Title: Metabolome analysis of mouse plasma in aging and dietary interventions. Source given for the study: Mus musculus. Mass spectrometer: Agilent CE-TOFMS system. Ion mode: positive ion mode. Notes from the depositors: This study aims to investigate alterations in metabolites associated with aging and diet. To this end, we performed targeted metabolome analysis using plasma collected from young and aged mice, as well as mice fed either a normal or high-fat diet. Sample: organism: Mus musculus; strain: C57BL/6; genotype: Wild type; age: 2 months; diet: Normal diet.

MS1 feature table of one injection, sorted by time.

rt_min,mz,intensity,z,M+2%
9.80,153.031,6.4e3,-,-
9.80,107.073,3.4e3,-,-
9.80,297.239,2.5e3,-,-
9.81,162.996,3.7e3,-,-
9.83,97.170,3.6e3,-,-
9.84,66.813,3.8e3,-,-
9.85,66.691,4.1e3,-,-
9.88,297.245,2.8e3,-,-
9.90,66.710,3.9e3,-,-
9.90,67.418,2.4e3,-,-
9.91,68.020,4.1e3,-,-
9.91,67.314,2.7e3,-,-
9.92,116.996,4.6e3,-,-
9.92,66.945,3.2e3,-,-
9.92,67.451,2.4e3,-,-
9.93,67.181,3.2e3,-,-
9.94,107.069,3.8e3,-,-
9.95,66.024,8.8e3,-,-
9.95,84.077,2.2e3,-,-
9.96,66.813,4.0e3,-,-
9.96,64.980,2.7e3,-,-
9.97,93.050,4.6e3,-,-
9.98,66.865,3.5e3,-,-
9.98,67.243,2.8e3,-,-
9.98,68.072,2.6e3,-,-
10.00,101.009,2.5e3,-,-
10.01,135.028,3.9e3,-,-
10.01,84.961,3.0e3,-,-
10.03,66.936,3.1e3,-,-
10.04,197.229,2.5e3,-,-
10.05,69.000,4.5e3,-,-
10.05,87.081,2.8e3,-,-
10.05,64.853,2.2e3,-,-
10.06,288.254,6.4e3,-,-
10.06,66.413,5.9e3,-,-
10.06,152.130,3.1e3,-,-
10.06,51.106,2.5e3,-,-
10.06,183.216,2.4e3,-,-
10.07,129.029,8.9e3,-,-
10.07,147.041,5.8e3,-,-
10.07,316.287,3.2e3,-,-
10.07,377.330,3.2e3,-,-
10.07,421.354,2.8e3,-,-
10.07,59.050,2.6e3,-,-
10.10,425.220,6.5e3,-,-
10.10,68.997,6.1e3,-,-
10.10,267.229,2.4e3,-,-
10.11,66.841,3.4e3,-,-
10.11,179.028,2.6e3,-,-
10.13,116.986,3.9e3,-,-
10.13,66.959,3.4e3,-,-
10.15,67.550,2.3e3,-,-
10.16,67.266,2.8e3,-,-
10.18,153.035,6.8e3,-,-
10.18,116.996,5.7e3,-,-
10.21,66.644,4.4e3,-,-
10.21,83.149,2.6e3,-,-
10.22,162.991,4.0e3,-,-
10.22,165.014,2.6e3,-,-
10.25,67.021,3.2e3,-,-
10.27,267.235,2.3e3,-,-
10.28,65.991,9.0e3,-,-
10.31,66.024,8.7e3,-,-
10.31,66.253,7.5e3,-,-
10.32,64.018,3.3e3,-,-
10.33,107.069,3.7e3,-,-
10.34,153.031,6.3e3,-,-
10.35,425.220,6.7e3,-,-
10.35,101.009,2.7e3,-,-
10.36,68.021,4.2e3,-,-
10.36,64.020,2.8e3,-,-
10.37,66.230,8.4e3,-,-
10.40,129.029,7.5e3,-,-
10.41,66.719,4.1e3,-,-
10.42,57.052,5.5e3,-,-
10.42,141.111,4.7e3,-,-
10.43,267.229,2.5e3,-,-
10.44,116.996,5.5e3,-,-
10.45,66.277,7.0e3,-,-
10.47,197.229,2.5e3,-,-
10.48,297.239,2.6e3,-,-
10.48,64.020,2.5e3,-,-
10.50,66.024,8.8e3,-,-
10.50,107.073,3.3e3,-,-
10.51,385.299,2.2e3,-,-
10.52,68.022,3.8e3,-,-
10.52,66.870,3.5e3,-,-
10.53,129.029,7.5e3,-,-
10.53,66.352,6.2e3,-,-
10.54,69.000,4.8e3,-,-
10.55,67.541,2.2e3,-,-
10.56,66.615,4.6e3,-,-
10.57,121.069,2.7e3,-,-
10.58,93.050,4.5e3,-,-
10.58,64.016,2.9e3,-,-
10.62,129.033,7.4e3,-,-
10.62,74.566,2.4e3,-,-
10.63,84.077,3.4e3,-,-
10.63,74.136,2.7e3,-,-
10.63,130.086,2.5e3,-,-
